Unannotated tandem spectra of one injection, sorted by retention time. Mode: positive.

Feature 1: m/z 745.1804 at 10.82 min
745.1797 100
409.2677 9
737.4923 9
467.3081 8
563.3743 7
117.0922 6
380.2478 6
621.4175 5
438.2880 5
505.3342 5
389.2505 5
496.3296 5
679.4598 5
447.2913 5
496.8356 5
175.1345 4
525.3507 4
438.7892 4

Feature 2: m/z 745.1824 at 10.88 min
745.1821 100
496.3312 11
525.3519 11
447.2962 9
438.2865 8
467.3083 7
409.2715 7
186.1247 6
737.5031 6
438.7905 6
563.3773 5
467.8122 5
117.0909 5
389.2537 5
679.4608 5
505.3388 5
496.8347 5
583.4003 5

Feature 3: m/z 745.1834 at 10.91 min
745.1811 100
438.2906 9
737.5027 9
467.3139 8
409.2684 8
496.3331 7
525.3546 7
563.3792 6
380.2466 6
679.4605 6
117.0905 6
438.7910 6
505.3317 5
389.2534 5
525.8569 4
186.1247 4
621.4197 4
351.2249 4

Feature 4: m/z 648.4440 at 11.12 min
648.4423 100
226.9530 14
164.9231 13
646.4310 12
158.9646 9
389.2520 8
90.9768 7
175.0342 6
645.5081 6
216.9227 6
371.2383 5
621.4193 5
646.9312 4

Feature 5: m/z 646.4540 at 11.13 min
164.9201 100
505.3341 61
232.9061 56
447.2971 45
496.3326 43
226.9543 42
175.1318 39
643.4228 38
158.9646 35
371.2363 33
630.4909 33

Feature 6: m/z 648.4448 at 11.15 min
648.4415 100
438.2888 8
164.9196 8
216.9254 8
447.3010 7
646.4324 7
175.0344 5
90.9764 4
505.3416 4
437.2934 4
117.0909 4
158.9615 3
226.9504 3
496.8348 3
95.0858 3
99.0800 3
142.9383 3

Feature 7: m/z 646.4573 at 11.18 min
226.9554 100
447.2960 97
158.9653 91
467.3115 62
621.4162 60
505.3329 57
380.2482 52
164.9216 46
503.3146 42
409.2763 42
438.2902 41
175.1344 39
611.3978 39
467.8159 38
632.4762 38
232.9135 38
525.3532 37
175.0340 36

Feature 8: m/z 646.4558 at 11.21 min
505.3320 100
447.2903 92
164.9215 85
232.9076 85
409.2664 62
389.2447 60
351.2282 57
226.9537 55
216.9210 54
313.1988 54
563.3775 54
331.2106 52
467.3091 52
621.4158 51
233.1745 48
409.7674 47
438.2966 47
429.2890 42

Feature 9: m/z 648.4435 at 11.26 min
648.4424 100
505.3389 5
447.2908 5
563.3703 5
646.9292 4
117.0906 4
164.9214 4
409.2677 4
380.2464 4
158.9653 4
467.8116 3
467.3108 3
525.3613 3
646.4288 3
389.2531 3
621.4230 3
496.3347 2
226.9542 2

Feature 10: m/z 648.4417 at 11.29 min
648.4436 100
496.3302 5
117.0905 4
226.9484 4
409.2664 4
164.9253 4
389.2538 4
646.4268 3
438.2895 3
505.3335 3
447.2910 3
467.3063 3
621.4164 3
563.3755 3
380.2457 3
351.2245 2
87.0443 2
158.9604 2

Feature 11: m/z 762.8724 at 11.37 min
226.9536 100
87.0437 79
158.9667 48
175.1306 41
216.9245 37
760.5140 36
409.2681 34
447.2862 30
467.3130 29
233.1733 29
186.1262 28
438.2779 28
621.4146 28
496.8217 27
117.0890 26
505.3374 26
584.3965 26
157.1249 25

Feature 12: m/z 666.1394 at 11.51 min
226.9518 100
87.0446 63
158.9658 62
563.3758 45
409.2714 39
438.2892 32
175.1357 28
663.4324 27
447.2971 26
380.2456 25
505.3314 24
621.4177 24
496.3322 24
371.2399 22
233.1754 20
313.1981 18
496.8390 18
157.1000 16

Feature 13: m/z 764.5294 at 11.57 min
764.5301 100
101.0712 32
409.2683 9
226.9528 9
438.2902 8
525.3511 8
467.3085 7
496.3232 6
496.8335 5
389.2480 5
380.2473 5
737.5035 5
505.3369 5
371.2427 5
117.0931 5
447.2924 4
438.7928 4
563.3822 4

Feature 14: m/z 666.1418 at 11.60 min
495.2657 100
226.9514 98
551.3300 68
447.2896 62
389.2533 60
380.2460 59
117.0911 53
505.3373 52
607.3900 52
621.4178 52
158.9642 46
496.2721 45
438.2858 40
313.1997 38
467.3083 37
608.3943 35
409.2662 35
663.4479 35

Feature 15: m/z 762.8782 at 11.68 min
101.0715 100
226.9510 81
525.3575 51
496.3296 51
117.0913 46
679.4575 46
467.8171 45
505.3393 44
216.9232 42
737.5081 41
467.3145 37
496.8380 36
554.3708 35
389.2591 34
621.4184 32
438.2864 30
158.9662 30
525.8475 28

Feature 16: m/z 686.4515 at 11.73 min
686.4539 100
667.4484 15
226.9519 12
87.0454 10
158.9657 9
667.7786 7
668.1238 7
467.3091 6
115.0778 6
203.1326 6
389.2470 5
229.1423 4

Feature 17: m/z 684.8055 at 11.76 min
87.0446 100
226.9475 76
200.1194 59
90.9787 48
233.1737 47
447.2910 46
158.9659 44
467.3155 42

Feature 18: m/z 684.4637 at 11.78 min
87.0435 100
226.9527 77
203.1251 45
438.2932 43
380.2451 35
389.2542 35
496.3268 32
243.9428 30
175.1333 29
351.2159 28
621.4174 28
158.9652 24

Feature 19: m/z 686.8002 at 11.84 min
686.8044 100
447.2951 6
438.2946 5
409.2664 5
175.1352 4
496.3312 4
621.4144 4
226.9506 4
203.1258 4
380.2502 3
158.9652 3
117.0912 3
389.2509 3
679.4619 3
157.1035 3
87.0456 2
467.3204 2
563.3768 2

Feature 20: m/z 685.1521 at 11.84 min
679.4666 100
438.2940 96
87.0444 89
389.2583 89
621.4141 78
117.0905 68
226.9525 68
158.9637 63
409.2636 62
467.3176 54
505.3359 50
583.8981 47
447.2899 45
233.1757 43
380.2467 40
671.1270 39
496.3336 37
90.9766 37

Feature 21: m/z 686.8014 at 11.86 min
686.8032 100
226.9550 5
621.4237 5
380.2498 5
409.2676 4
505.3314 4
438.2925 4
175.1338 4
496.3304 4
389.2565 4
467.3121 4
87.0450 3
447.2978 3
554.3744 3
438.7924 3
679.4535 3
563.3809 3
622.4219 2

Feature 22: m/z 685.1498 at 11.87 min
438.2914 100
447.2909 90
117.0905 77
467.3101 77
496.3344 68
226.9501 63
409.2658 63
679.4541 63
380.2469 57
158.9653 57
389.2488 54
157.1026 47
380.7474 44
621.4183 42
438.7965 42
439.2894 40
186.1247 39
563.3765 39

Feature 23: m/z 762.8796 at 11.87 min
226.9502 100
447.2924 40
467.3136 39
216.9258 29
496.3296 28
99.0804 28
525.3477 25
380.2487 25
438.2972 23
158.9624 22
352.9015 21
467.8083 20
487.3342 20
117.0903 20
759.4683 20
621.4236 19
759.1674 18
554.3696 18

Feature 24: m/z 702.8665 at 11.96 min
226.9527 100
158.9657 37
362.9276 23
294.9440 11
430.9186 8
227.9560 8
699.4421 7
699.9641 6
226.9127 6
298.9735 6
203.1287 6
265.9645 5
90.9758 5

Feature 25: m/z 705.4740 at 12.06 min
705.4709 100
226.9531 85
158.9665 19
687.1394 13
687.4720 11
87.0438 10
90.9749 8
298.9775 8
294.9399 7
362.9252 5
690.8050 5
216.9202 5
686.8032 5
203.1297 5
226.9064 5
688.1710 5

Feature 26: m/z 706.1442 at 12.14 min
706.1459 100
226.9513 44
686.8022 13
158.9646 13
87.0427 12
687.4744 10
362.9307 10
203.1322 7
704.4668 7
90.9768 6
447.3032 5
175.1323 5
704.6243 5

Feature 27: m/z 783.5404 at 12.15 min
783.5429 100
226.9501 22
438.2919 20
117.0917 16
389.2528 14
737.5038 13
447.2978 12
525.3516 12
496.3319 11
467.3041 9
409.2632 8
554.8728 8
641.4365 8
438.7925 8
398.8837 8
215.1442 7
505.3414 7

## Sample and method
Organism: Mus musculus
Acquired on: maXis
Preparation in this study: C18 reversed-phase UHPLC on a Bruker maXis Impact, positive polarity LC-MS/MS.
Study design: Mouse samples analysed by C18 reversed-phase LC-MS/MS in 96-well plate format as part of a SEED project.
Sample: method: C18 reversed-phase UHPLC, positive mode, maXis Impact
Study: SEED - select analysis files
